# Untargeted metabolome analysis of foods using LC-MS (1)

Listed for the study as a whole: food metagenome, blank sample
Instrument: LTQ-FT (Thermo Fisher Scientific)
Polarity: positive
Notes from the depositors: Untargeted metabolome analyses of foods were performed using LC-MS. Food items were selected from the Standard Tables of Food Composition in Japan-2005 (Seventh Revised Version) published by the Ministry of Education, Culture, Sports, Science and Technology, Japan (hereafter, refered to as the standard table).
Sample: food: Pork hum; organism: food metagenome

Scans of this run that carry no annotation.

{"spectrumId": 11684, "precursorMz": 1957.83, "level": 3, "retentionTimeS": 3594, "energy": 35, "mz_array": [1950.66,1946.48,1942.59,1941.45,1938.11,1934.51,1933.17,1931.82,1930.70,1923.99,1922.58,1917.04,1901.56,1881.93,1860.04,1857.12,1845.37,1831.08], "intensity_array": [49,40,27,9,100,42,8,10,11,8,24,30,50,20,21,26,13,18]}

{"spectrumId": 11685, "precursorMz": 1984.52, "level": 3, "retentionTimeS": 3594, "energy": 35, "mz_array": [1982.32,1975.73,1972.64,1970.05,1968.02,1965.60,1964.64,1958.15,1952.30,1945.56,1940.91,1925.08,1915.40,1902.83,1900.92,1890.67,1868.31,1782.52], "intensity_array": [34,8,10,18,11,41,30,16,16,11,12,9,24,100,33,15,37,8]}

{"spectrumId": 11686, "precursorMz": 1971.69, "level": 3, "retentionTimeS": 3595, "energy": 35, "mz_array": [1971.61,1963.66,1961.64,1960.89,1950.35,1948.84,1948.12,1947.28,1941.62,1929.67,1928.54,1924.84,1911.40,1905.40,1899.98,1896.12,1884.69,1820.58], "intensity_array": [39,25,100,50,50,18,12,23,16,17,11,13,28,70,8,16,17,9]}

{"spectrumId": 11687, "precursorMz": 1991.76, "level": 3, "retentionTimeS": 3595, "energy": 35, "mz_array": [1989.42,1987.21,1986.24,1981.89,1973.16,1967.12,1964.14,1962.51,1956.87,1954.91,1949.73,1939.12,1937.45,1936.40,1930.68,1924.40,1912.80,1907.00], "intensity_array": [5,17,62,9,5,5,9,6,6,33,13,100,4,19,14,12,6,7]}

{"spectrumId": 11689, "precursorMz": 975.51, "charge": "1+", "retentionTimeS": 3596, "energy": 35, "mz_array": [938.72,813.35,738.63,622.46,615.31,611.22,597.40,579.63,491.71,487.58,470.64,457.12,439.29,421.44,419.52,403.03,381.57,320.33], "intensity_array": [27,4,14,4,19,18,35,9,5,23,4,36,100,7,14,12,5,5]}

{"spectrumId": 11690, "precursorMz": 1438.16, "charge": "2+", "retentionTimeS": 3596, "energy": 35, "mz_array": [1994.81,1993.16,1982.75,1974.50,1973.36,1969.82,1968.67,1965.52,1963.84,1961.72,1960.90,1956.74,1954.56,1947.01,1944.73,1927.03,1922.93,1882.98], "intensity_array": [19,20,18,100,47,14,25,94,26,12,13,14,14,12,15,15,12,14]}

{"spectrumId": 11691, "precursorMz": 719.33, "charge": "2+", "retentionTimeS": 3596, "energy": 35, "mz_array": [676.73,600.44,543.31,238.87], "intensity_array": [100,67,84,31]}

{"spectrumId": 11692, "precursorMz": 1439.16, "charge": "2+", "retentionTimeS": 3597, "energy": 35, "mz_array": [1996.90,1996.14,1993.02,1988.91,1983.70,1976.10,1972.27,1970.01,1964.48,1957.59,1947.69,1944.56,1936.63,1934.15,1908.43,1898.22,1885.41,1786.50], "intensity_array": [31,20,21,34,25,73,100,33,54,12,17,29,23,14,39,17,20,17]}

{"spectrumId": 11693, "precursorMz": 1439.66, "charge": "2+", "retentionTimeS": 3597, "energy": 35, "mz_array": [1998.79,1997.63,1993.21,1988.72,1984.76,1979.83,1976.66,1968.44,1966.48,1950.65,1949.90,1947.02,1943.74,1941.86,1933.54,1932.02,1888.87,1858.82], "intensity_array": [18,9,10,26,31,10,11,37,11,100,10,9,12,18,13,35,10,9]}

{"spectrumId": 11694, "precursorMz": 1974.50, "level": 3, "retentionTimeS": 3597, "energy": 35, "mz_array": [1972.27,1969.37,1967.46,1965.74,1965.08,1954.14,1953.07,1947.81,1933.99,1926.11,1899.99,1897.86,1890.69,1887.02,1858.63,1848.37,1814.89,1775.25], "intensity_array": [18,42,28,99,90,89,31,13,31,69,10,21,10,100,24,9,9,12]}

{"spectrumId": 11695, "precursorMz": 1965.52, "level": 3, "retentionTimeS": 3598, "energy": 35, "mz_array": [1965.78,1956.79,1947.58,1936.53,1930.40,1925.61,1924.88,1918.17,1911.99,1910.23,1907.79,1894.48,1888.00,1876.63,1859.35,1842.46,1838.74,1822.14], "intensity_array": [14,100,20,15,10,13,25,36,7,20,18,6,19,6,7,7,6,7]}

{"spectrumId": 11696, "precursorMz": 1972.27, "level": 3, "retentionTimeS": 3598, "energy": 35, "mz_array": [1968.59,1966.83,1960.01,1953.67,1952.66,1948.03,1943.34,1935.89,1933.11,1931.33,1924.31,1897.51,1892.40,1891.08,1888.32,1884.22,1881.53,1832.67], "intensity_array": [31,69,59,49,64,26,41,19,100,22,30,27,25,28,18,47,26,60]}

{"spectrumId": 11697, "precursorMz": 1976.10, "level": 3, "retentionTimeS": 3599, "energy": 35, "mz_array": [1976.07,1973.37,1969.08,1967.16,1963.04,1959.10,1957.47,1956.85,1941.98,1922.84,1905.26,1890.95,1889.34,1877.48,1866.72,1854.83,1832.31], "intensity_array": [2,17,7,100,4,26,6,3,3,4,15,7,4,3,4,3,3]}

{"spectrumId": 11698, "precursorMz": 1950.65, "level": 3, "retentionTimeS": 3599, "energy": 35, "mz_array": [1948.60,1947.73,1944.07,1942.98,1938.95,1938.28,1933.96,1931.40,1910.76,1908.76,1904.76,1898.54,1897.05,1885.02,1855.01,1836.00,1817.33,1805.85], "intensity_array": [39,9,18,100,16,12,52,6,14,9,9,8,16,12,8,13,18,13]}

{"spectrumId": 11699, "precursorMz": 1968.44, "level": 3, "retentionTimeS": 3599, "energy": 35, "mz_array": [1966.90,1966.29,1963.59,1961.74,1959.12,1953.01,1951.68,1946.99,1942.30,1941.22,1935.96,1934.90,1928.30,1917.56,1916.42,1909.08,1892.14,1890.57], "intensity_array": [54,25,8,12,19,100,24,12,16,26,14,28,13,13,8,43,9,40]}

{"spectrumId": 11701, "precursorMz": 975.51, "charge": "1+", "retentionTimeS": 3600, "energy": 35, "mz_array": [947.82,933.60,813.26,795.27,681.38,650.89,636.92,633.21,632.32,615.43,597.34,579.74,474.03,457.36,455.47,439.63,421.44,393.69], "intensity_array": [8,5,35,4,11,20,9,44,13,100,35,8,13,77,5,25,20,4]}

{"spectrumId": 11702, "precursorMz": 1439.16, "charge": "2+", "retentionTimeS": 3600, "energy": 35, "mz_array": [1993.46,1990.16,1988.14,1984.77,1970.14,1966.67,1960.78,1958.81,1955.81,1955.20,1953.23,1949.09,1939.08,1932.86,1924.99,1922.91,1914.41,1910.81], "intensity_array": [24,100,35,62,66,60,20,22,36,37,43,28,23,20,22,68,41,54]}

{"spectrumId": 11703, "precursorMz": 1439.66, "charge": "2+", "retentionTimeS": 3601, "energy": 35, "mz_array": [1999.79,1998.56,1996.87,1979.51,1973.92,1969.01,1961.61,1956.35,1955.07,1952.54,1940.65,1936.70,1921.26,1912.33,1906.60,1901.00,1898.50,1845.57], "intensity_array": [9,8,9,11,30,76,19,25,16,100,52,29,17,37,8,19,61,16]}

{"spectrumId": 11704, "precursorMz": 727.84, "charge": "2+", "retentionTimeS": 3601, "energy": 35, "mz_array": [866.32,709.19,548.58,386.42,359.74], "intensity_array": [34,72,41,100,46]}

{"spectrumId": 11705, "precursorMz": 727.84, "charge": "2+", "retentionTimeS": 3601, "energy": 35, "mz_array": [1251.61,915.98,913.10,844.66,837.71,770.78,713.50,711.45,684.41,648.50,568.57,557.20,552.29,517.25,456.78,341.05,334.16,323.22], "intensity_array": [73,20,91,73,100,42,57,15,44,25,23,67,32,44,85,45,84,19]}

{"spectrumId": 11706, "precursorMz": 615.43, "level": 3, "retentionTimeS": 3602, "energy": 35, "mz_array": [597.50,579.63,379.12,351.27,317.51,283.19,245.49,235.32,231.25], "intensity_array": [47,13,52,13,80,100,34,82,15]}

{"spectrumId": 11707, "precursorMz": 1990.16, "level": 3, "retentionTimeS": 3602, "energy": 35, "mz_array": [1989.91,1987.44,1983.72,1980.46,1969.99,1968.56,1966.15,1963.72,1927.35,1919.41,1915.74,1908.28,1906.14,1899.56,1894.16,1883.77,1871.27,1863.50], "intensity_array": [39,69,10,10,67,23,7,6,100,9,18,12,25,10,10,11,18,21]}

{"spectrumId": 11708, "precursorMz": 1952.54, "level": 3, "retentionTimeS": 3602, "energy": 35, "mz_array": [1949.98,1948.08,1944.07,1943.04,1942.11,1938.44,1934.20,1929.17,1918.57,1913.17,1912.10,1909.88,1892.61,1850.94,1849.64,1835.01,1803.64,1741.41], "intensity_array": [63,100,16,12,10,17,27,23,42,7,13,23,30,7,7,20,21,7]}

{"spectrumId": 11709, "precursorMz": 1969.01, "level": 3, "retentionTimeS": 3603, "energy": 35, "mz_array": [1962.48,1957.02,1955.16,1951.84,1942.53,1940.30,1931.01,1928.16,1915.24,1913.76,1912.42,1907.85,1905.33,1898.56,1855.69,1829.77,1820.10,1782.37], "intensity_array": [31,34,44,39,42,29,97,45,38,37,43,41,28,38,80,52,47,100]}

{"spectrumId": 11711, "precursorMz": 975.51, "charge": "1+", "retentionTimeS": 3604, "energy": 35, "mz_array": [813.15,795.70,651.15,632.96,615.37,614.71,597.34,596.13,579.39,474.93,457.38,456.47,439.32,421.46,409.49,403.60,399.06,363.25], "intensity_array": [35,5,7,35,100,23,17,4,10,7,63,9,19,16,5,6,4,10]}

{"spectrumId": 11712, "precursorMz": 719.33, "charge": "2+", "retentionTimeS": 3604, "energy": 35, "mz_array": [1351.59,1077.79,954.89,823.80,710.10,701.61,555.10,522.14,298.93,272.27,246.75], "intensity_array": [24,35,19,8,100,23,15,12,66,33,26]}

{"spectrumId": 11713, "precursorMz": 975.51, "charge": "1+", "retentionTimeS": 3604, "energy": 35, "mz_array": [933.82,813.43,812.80,747.68,651.39,650.62,633.04,616.29,615.31,597.57,579.24,486.75,457.20,439.42,421.11,351.11,340.09,317.34], "intensity_array": [7,40,6,6,6,6,79,13,100,26,8,6,62,30,12,6,11,7]}

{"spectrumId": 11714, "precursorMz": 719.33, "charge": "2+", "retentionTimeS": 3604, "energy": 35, "mz_array": [1250.71,1197.77,916.86,833.53,820.05,702.77,636.72,566.60,401.59], "intensity_array": [50,30,26,44,20,38,100,77,44]}

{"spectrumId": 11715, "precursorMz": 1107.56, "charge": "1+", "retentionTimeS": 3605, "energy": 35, "mz_array": [1011.60,840.29,637.74], "intensity_array": [30,100,15]}

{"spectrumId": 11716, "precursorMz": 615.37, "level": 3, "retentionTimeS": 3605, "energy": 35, "mz_array": [597.31,579.68,421.41,403.29,249.43,244.75,205.67], "intensity_array": [94,23,100,89,69,36,41]}

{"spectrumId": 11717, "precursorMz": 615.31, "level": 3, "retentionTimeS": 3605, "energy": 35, "mz_array": [597.40,579.86,531.55,530.39,364.91,289.16], "intensity_array": [100,14,5,41,18,8]}

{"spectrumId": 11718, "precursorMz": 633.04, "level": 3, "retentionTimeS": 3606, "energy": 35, "mz_array": [502.41], "intensity_array": [100]}

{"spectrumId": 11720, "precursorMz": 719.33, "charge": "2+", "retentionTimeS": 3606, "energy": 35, "mz_array": [1040.52,1037.26,959.87,891.04,871.70,844.79,815.51,768.71,684.35,675.04,646.67,605.75,593.16,590.39,558.31,498.82,423.50], "intensity_array": [15,8,20,11,43,16,15,100,5,37,12,8,12,13,3,12,11]}

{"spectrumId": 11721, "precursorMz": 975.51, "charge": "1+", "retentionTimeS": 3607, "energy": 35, "mz_array": [931.35,912.97,814.32,812.87,726.56,650.87,633.16,615.33,598.02,596.91,579.37,473.09,457.33,440.35,439.36,427.45,422.71,365.12], "intensity_array": [9,15,19,41,4,33,66,90,17,14,19,26,100,19,63,7,12,5]}

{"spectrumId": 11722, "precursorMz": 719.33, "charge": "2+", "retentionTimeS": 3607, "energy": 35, "mz_array": [1191.11,1151.56,986.42,965.63,918.43,913.40,867.03,789.92,706.99,701.39,688.78,683.48,675.28,612.17,530.55,518.56,509.37,278.11], "intensity_array": [27,34,100,52,14,98,33,41,26,37,37,18,80,28,17,16,23,17]}

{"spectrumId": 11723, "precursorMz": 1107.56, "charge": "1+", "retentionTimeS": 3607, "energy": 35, "mz_array": [940.58,881.71,775.29], "intensity_array": [54,11,100]}

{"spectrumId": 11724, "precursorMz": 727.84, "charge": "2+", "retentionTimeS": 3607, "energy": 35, "mz_array": [1412.00,1238.24,1119.92,860.07,849.31,785.11,769.20,709.41,708.75,701.14,684.44,571.14,563.17,541.76,525.08,448.83,421.56,229.08], "intensity_array": [20,17,45,32,76,15,16,32,21,100,26,23,21,17,14,23,18,19]}

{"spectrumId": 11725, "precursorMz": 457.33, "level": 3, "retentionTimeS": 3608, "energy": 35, "mz_array": [439.42,408.02,313.00], "intensity_array": [100,40,30]}

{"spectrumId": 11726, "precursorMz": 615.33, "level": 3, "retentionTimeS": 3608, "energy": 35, "mz_array": [597.31,584.68,579.30,439.32,437.28,421.40,397.00,391.27,365.04,351.34,308.47,303.36,285.47,266.99], "intensity_array": [100,12,13,12,10,36,39,4,50,57,52,68,21,10]}

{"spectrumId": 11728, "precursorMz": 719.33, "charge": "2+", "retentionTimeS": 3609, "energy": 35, "mz_array": [1358.94,1020.00,900.91,785.82,769.98,756.44,753.48,739.05,703.54,660.46,569.48,478.34,427.29], "intensity_array": [11,51,100,28,34,16,68,7,12,34,24,13,68]}

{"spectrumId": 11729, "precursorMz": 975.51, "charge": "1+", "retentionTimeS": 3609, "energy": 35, "mz_array": [878.39,814.46,813.30,793.47,651.16,633.03,616.23,615.22,597.41,457.58,456.96,439.31,421.57,399.03,379.35,338.15,317.67,314.73], "intensity_array": [13,8,88,6,27,53,20,100,29,17,22,62,26,42,7,32,13,7]}

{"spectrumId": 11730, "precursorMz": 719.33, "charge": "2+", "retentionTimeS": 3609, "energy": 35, "mz_array": [1275.50,1178.66,942.70,706.28,663.01,565.32,496.40], "intensity_array": [19,15,50,18,100,47,7]}

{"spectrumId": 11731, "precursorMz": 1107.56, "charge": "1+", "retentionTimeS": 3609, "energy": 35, "mz_array": [1089.61,1038.19,939.12,912.51,805.16,700.90,313.09], "intensity_array": [48,63,20,78,100,33,98]}

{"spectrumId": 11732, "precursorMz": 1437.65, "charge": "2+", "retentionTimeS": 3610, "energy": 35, "mz_array": [1999.76,1996.67,1995.90,1993.14,1991.48,1987.31,1986.44,1984.66,1981.86,1969.71,1963.34,1961.62,1958.60,1955.57,1943.74,1932.19,1924.57,1829.49], "intensity_array": [31,38,38,100,35,17,69,54,39,30,59,37,40,17,16,12,13,13]}

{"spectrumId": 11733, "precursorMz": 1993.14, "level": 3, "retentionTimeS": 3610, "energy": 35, "mz_array": [1991.36,1990.24,1988.35,1986.39,1974.74,1970.23,1965.20,1962.73,1961.77,1960.52,1957.38,1955.37,1950.95,1944.76,1924.40,1919.16,1908.09,1838.04], "intensity_array": [33,100,60,69,44,22,17,50,21,90,40,24,26,34,60,40,21,83]}

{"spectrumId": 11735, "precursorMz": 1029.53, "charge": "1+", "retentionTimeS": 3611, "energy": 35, "mz_array": [867.26,864.18,857.75,853.51,749.40,705.55,641.44,601.31,576.88,562.58,385.71], "intensity_array": [18,23,15,38,21,100,21,10,11,60,25]}

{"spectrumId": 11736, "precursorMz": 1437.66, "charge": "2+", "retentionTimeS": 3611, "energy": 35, "mz_array": [1999.67,1998.20,1994.66,1991.65,1990.11,1982.23,1975.39,1972.69,1959.45,1958.71,1956.44,1949.10,1915.86,1909.78,1883.27,1877.39,1854.47,1802.32], "intensity_array": [10,10,34,33,21,26,27,18,26,31,100,59,19,23,35,13,19,21]}

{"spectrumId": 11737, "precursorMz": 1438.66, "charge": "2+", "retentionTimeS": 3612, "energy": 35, "mz_array": [1996.91,1991.01,1988.27,1985.32,1983.25,1980.32,1974.60,1973.44,1968.60,1957.64,1956.84,1950.67,1942.89,1941.50,1929.60,1909.33,1878.49,1802.59], "intensity_array": [7,48,17,45,10,46,100,25,13,8,10,8,8,21,46,13,6,11]}

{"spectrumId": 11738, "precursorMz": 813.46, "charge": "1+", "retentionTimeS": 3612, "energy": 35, "mz_array": [651.56,633.19,632.33,615.88,615.20,597.33,596.29,553.41,457.35,455.47,439.78,439.17,437.29,421.26,381.62,365.67,363.40,351.30], "intensity_array": [4,21,13,9,76,41,10,3,100,4,3,49,7,31,12,3,7,9]}

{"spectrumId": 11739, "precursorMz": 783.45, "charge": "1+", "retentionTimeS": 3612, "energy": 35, "mz_array": [765.50,686.06,650.33,597.62,574.96,543.64,511.33,467.57,457.37,272.89], "intensity_array": [66,100,24,21,30,20,28,27,51,46]}

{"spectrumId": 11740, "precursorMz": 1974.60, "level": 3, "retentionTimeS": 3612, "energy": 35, "mz_array": [1971.39,1970.50,1953.68,1948.62,1939.03,1936.55,1931.68,1922.83,1908.42,1905.24,1900.53,1888.60,1881.79,1868.03,1847.02,1838.80,1818.80,1806.58], "intensity_array": [100,11,8,12,10,6,31,7,5,36,30,6,16,5,7,6,22,7]}

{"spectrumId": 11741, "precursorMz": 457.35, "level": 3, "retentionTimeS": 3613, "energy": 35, "mz_array": [439.40,427.23,421.62,411.17,409.42,403.24,369.36,325.37,303.65,301.20,257.35,245.34,205.28,203.49,195.21,187.18], "intensity_array": [100,12,87,14,25,14,12,18,9,22,16,43,12,12,21,17]}

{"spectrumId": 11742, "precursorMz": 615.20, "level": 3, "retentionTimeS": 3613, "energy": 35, "mz_array": [597.33,579.74,527.65,501.64,366.52,173.06], "intensity_array": [71,96,100,75,37,84]}

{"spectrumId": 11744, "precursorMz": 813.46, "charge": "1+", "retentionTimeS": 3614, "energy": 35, "mz_array": [756.42,650.90,633.26,632.31,615.41,614.27,598.92,597.50,596.66,579.39,475.22,457.42,439.35,438.21,437.20,421.33,403.39,229.13], "intensity_array": [5,5,11,5,94,23,5,24,17,6,6,100,65,7,8,33,4,10]}

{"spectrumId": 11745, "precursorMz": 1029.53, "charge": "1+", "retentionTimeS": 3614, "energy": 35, "mz_array": [1002.16,999.72,973.57,969.25,913.89,886.13,875.17,860.45,801.65,775.43,712.56,695.21,589.58,588.95,439.53,363.57], "intensity_array": [36,34,100,5,8,40,19,28,23,20,14,21,20,12,30,5]}

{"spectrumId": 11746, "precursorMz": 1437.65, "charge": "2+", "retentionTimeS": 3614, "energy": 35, "mz_array": [1999.44,1994.85,1992.31,1990.16,1981.02,1977.47,1976.69,1973.08,1971.39,1964.14,1952.12,1950.84,1946.69,1935.67,1927.61,1916.12,1912.92,1676.19], "intensity_array": [12,14,59,100,10,24,14,48,79,25,20,30,54,18,45,59,12,15]}

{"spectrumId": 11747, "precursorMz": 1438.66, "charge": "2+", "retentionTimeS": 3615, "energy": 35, "mz_array": [1997.84,1996.11,1994.80,1993.18,1988.83,1985.92,1978.41,1975.39,1971.29,1966.46,1962.25,1960.05,1953.64,1951.77,1949.05,1917.01,1910.69,1895.67], "intensity_array": [6,47,12,7,5,75,10,23,7,5,5,7,9,100,67,9,6,16]}

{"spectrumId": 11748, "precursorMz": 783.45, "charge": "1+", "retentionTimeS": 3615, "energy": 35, "mz_array": [732.90,731.55,654.82,597.43,457.16,339.15], "intensity_array": [45,100,69,57,71,72]}

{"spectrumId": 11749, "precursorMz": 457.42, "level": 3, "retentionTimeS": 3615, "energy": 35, "mz_array": [439.43,429.39,427.38,424.06,421.30,411.80,409.17,387.31,341.59,285.20,275.12,249.25,231.23,229.08,219.30,189.25,176.91,161.06], "intensity_array": [100,4,5,7,66,5,2,14,7,4,19,6,2,23,9,8,12,6]}

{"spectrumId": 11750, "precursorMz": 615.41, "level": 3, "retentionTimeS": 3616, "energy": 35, "mz_array": [597.41,596.45,579.46,543.39,531.65,517.35,439.56,427.07,421.28,419.25,405.47,393.16,365.44,363.18,290.24,263.35,257.16,243.32], "intensity_array": [100,10,12,19,9,7,46,16,43,21,24,7,20,12,13,16,30,12]}

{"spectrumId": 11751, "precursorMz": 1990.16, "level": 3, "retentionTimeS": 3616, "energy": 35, "mz_array": [1988.60,1986.67,1967.50,1965.87,1962.86,1961.28,1957.73,1952.31,1948.40,1942.08,1941.11,1928.93,1925.32,1906.65,1899.84,1893.87,1891.92,1867.60], "intensity_array": [13,37,100,37,17,13,13,41,70,43,14,90,25,7,73,41,8,10]}

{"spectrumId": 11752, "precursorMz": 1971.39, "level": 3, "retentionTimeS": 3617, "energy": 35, "mz_array": [1968.93,1963.83,1957.45,1954.62,1952.09,1949.76,1946.89,1940.91,1934.66,1933.23,1931.70,1930.00,1929.23,1919.24,1916.42,1904.80,1894.51,1884.29], "intensity_array": [100,12,40,17,47,23,27,16,9,11,10,10,22,21,9,15,15,34]}

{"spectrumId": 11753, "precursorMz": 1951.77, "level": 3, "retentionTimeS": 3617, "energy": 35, "mz_array": [1950.13,1948.31,1947.39,1943.70,1940.53,1938.63,1936.00,1933.33,1921.39,1907.01,1900.81,1893.81,1891.42,1889.77,1887.64,1881.85,1863.87,1848.30], "intensity_array": [10,17,5,51,7,41,31,100,20,3,9,8,4,32,17,88,6,25]}

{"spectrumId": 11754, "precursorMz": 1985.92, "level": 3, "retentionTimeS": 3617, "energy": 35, "mz_array": [1980.62,1976.96,1974.10,1973.17,1970.37,1969.52,1968.35,1962.98,1960.24,1957.13,1956.38,1950.44,1938.35,1935.43,1931.32,1929.51,1918.20,1859.59], "intensity_array": [8,6,9,8,5,4,16,4,13,10,4,6,4,100,10,8,8,4]}

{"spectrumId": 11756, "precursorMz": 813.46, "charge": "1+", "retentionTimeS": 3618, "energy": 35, "mz_array": [772.01,650.76,633.47,632.80,615.40,614.75,597.29,596.32,579.41,457.15,455.13,439.30,438.26,437.32,421.38,380.99,365.16,351.11], "intensity_array": [8,8,23,29,100,41,39,7,14,82,6,65,9,5,39,7,6,5]}

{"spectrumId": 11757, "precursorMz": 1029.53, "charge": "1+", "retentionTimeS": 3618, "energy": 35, "mz_array": [1000.37,950.25,924.53,901.46,897.70,853.26,843.53,720.21,685.71,478.77], "intensity_array": [24,100,77,20,41,18,10,6,28,11]}

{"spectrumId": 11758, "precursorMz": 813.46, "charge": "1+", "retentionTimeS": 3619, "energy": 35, "mz_array": [651.29,634.26,633.15,616.34,615.37,614.70,598.37,597.34,580.42,579.51,458.32,457.28,440.30,439.29,422.34,421.39,363.36,350.90], "intensity_array": [6,14,60,60,100,26,24,38,9,8,47,75,35,74,6,38,8,9]}

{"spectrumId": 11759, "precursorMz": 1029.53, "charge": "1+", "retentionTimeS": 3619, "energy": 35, "mz_array": [894.67,706.70,561.64,505.95], "intensity_array": [28,38,31,100]}

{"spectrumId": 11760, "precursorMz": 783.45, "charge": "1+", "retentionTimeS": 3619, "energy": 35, "mz_array": [773.99,765.59,754.61,740.13,734.93,729.10,678.46,669.73,632.39,457.18,455.04,439.18,296.28], "intensity_array": [100,53,16,29,55,86,50,5,48,30,21,7,7]}

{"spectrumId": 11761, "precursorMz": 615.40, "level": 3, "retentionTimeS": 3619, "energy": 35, "mz_array": [597.34,579.65,568.89,510.29,439.49,403.39,365.32,351.42,283.39,227.08], "intensity_array": [100,21,10,12,75,12,26,7,15,23]}

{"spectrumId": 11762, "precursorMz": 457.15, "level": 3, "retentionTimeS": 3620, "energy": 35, "mz_array": [439.37,421.52,411.65,409.11,403.50,399.73,369.57,317.39,303.61,290.30,261.17,223.31,207.28,191.13,162.18], "intensity_array": [100,46,14,6,9,4,6,7,19,11,5,7,39,3,3]}

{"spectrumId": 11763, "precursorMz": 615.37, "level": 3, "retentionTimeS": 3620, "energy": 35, "mz_array": [597.45,587.63,579.21,569.49,487.45,457.55,439.31,407.42,405.22,398.85,333.10,329.17,243.28,237.14,231.18], "intensity_array": [100,5,51,10,11,9,18,15,28,19,7,28,8,4,30]}

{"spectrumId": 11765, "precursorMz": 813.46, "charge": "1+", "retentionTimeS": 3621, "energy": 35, "mz_array": [634.31,633.13,616.47,615.33,598.40,597.34,586.13,580.35,579.50,544.43,458.52,457.26,440.45,439.37,437.79,422.52,421.50,365.26], "intensity_array": [9,17,96,65,54,18,7,8,21,6,38,100,28,82,5,5,47,11]}

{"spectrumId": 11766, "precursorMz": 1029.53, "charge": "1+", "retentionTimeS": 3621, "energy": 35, "mz_array": [1013.71,953.42,945.18,932.15,931.10,710.31,415.55], "intensity_array": [5,24,69,10,100,5,4]}
